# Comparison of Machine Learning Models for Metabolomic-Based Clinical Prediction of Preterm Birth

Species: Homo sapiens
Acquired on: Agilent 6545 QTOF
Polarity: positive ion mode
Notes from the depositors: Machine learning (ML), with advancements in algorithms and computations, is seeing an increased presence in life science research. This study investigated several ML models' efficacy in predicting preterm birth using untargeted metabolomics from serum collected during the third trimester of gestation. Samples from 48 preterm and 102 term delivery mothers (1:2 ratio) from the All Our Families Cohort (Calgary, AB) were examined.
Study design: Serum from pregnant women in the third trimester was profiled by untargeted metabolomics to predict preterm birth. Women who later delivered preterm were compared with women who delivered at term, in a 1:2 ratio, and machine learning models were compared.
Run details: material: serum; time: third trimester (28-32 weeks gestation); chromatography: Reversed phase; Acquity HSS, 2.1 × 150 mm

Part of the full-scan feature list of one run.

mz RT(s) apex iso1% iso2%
231.171 188 7.9e4 8 1
157.084 189 2.6e5 4 -
219.054 190 6.0e3 8 -
183.064 190 4.4e3 9 -
185.043 191 1.7e4 6 -
195.111 191 2.8e4 7 -
227.139 191 7.1e3 11 -
302.196 192 1.9e4 10 2
258.206 192 4.5e3 15 -
207.111 193 2.5e4 7 -
376.233 193 9.8e3 15 -
223.058 193 1.4e4 8 -
199.094 194 5.3e3 11 -
215.089 195 1.7e4 7 -
239.139 195 4.2e4 8 1
261.121 195 7.1e3 13 -
187.095 196 1.5e5 4 -
169.084 196 3.4e4 5 -
229.068 198 2.5e4 6 1
332.206 198 1.3e4 13 -
258.170 199 4.6e3 12 -
211.094 199 1.8e4 7 -
181.084 199 5.9e3 - -
305.147 200 1.9e4 10 -
582.298 200 5.0e3 21 -
323.157 201 5.9e3 14 -
185.079 202 6.4e4 5 -
207.061 202 3.9e4 4 -
127.075 202 1.7e4 6 -
247.049 202 6.2e3 7 -
241.105 202 1.0e4 8 -
224.090 203 7.6e4 6 1
215.089 203 1.0e4 6 -
485.357 203 4.7e3 22 -
260.149 203 4.6e3 - -
197.079 203 2.0e4 5 -
243.183 203 1.1e4 24 -
303.141 204 1.3e4 10 -
223.108 204 1.3e4 - -
261.131 205 1.1e5 7 -
187.087 205 1.1e4 10 -
157.084 206 3.8e5 4 -
135.102 206 4.6e3 6 -
227.088 206 7.2e3 8 -
173.019 206 6.8e3 5 -
111.044 206 5.8e3 7 -
183.063 206 2.7e4 5 -
181.073 206 5.2e3 - -
167.001 206 4.8e3 - -
263.137 207 1.6e4 9 -
221.170 208 1.1e4 26 -
200.129 208 6.7e3 9 -
132.081 208 1.0e4 8 -
267.134 208 7.1e3 11 -
170.061 208 5.5e3 - -
188.072 208 6.3e5 9 -
205.098 208 6.0e5 11 1
434.226 208 6.3e4 14 2
146.060 208 2.0e4 6 -
144.081 208 1.6e4 - -
159.092 208 1.4e4 9 -
118.065 208 1.4e4 8 -
227.082 208 1.0e4 10 -
223.058 210 5.8e3 8 -
305.157 210 9.4e4 8 1
416.216 210 6.8e4 15 -
114.092 210 6.0e3 6 -
219.110 210 5.7e3 10 -
183.100 211 6.6e3 7 -
231.121 212 1.7e4 7 -
241.104 212 9.3e3 8 -
233.063 212 8.5e3 7 -
236.128 212 5.1e3 16 -
217.098 212 2.0e4 8 -
237.159 212 4.6e3 13 -
199.157 213 5.9e3 23 -
144.175 213 8.6e3 7 -
231.170 213 7.2e3 11 -
175.035 215 1.5e5 4 -
305.097 215 3.7e4 8 1
327.079 215 3.7e4 7 1
169.017 215 1.7e4 5 -
150.044 215 1.3e4 13 -
299.080 215 1.1e4 9 -
113.060 215 1.1e4 6 -
153.053 215 8.5e3 8 -
105.526 215 9.9e3 - -
226.016 215 4.5e3 10 -
241.155 215 1.1e5 9 1
227.089 215 5.3e4 5 -
263.137 215 7.0e3 10 -
251.176 216 6.7e4 9 1
103.089 216 3.4e4 1 -
121.089 216 3.2e4 7 -
151.033 216 2.2e4 5 3
300.217 216 9.6e3 15 -
209.129 216 5.2e3 11 -
126.092 216 9.6e3 - -
201.110 217 3.9e4 6 -
199.094 218 1.5e4 5 -
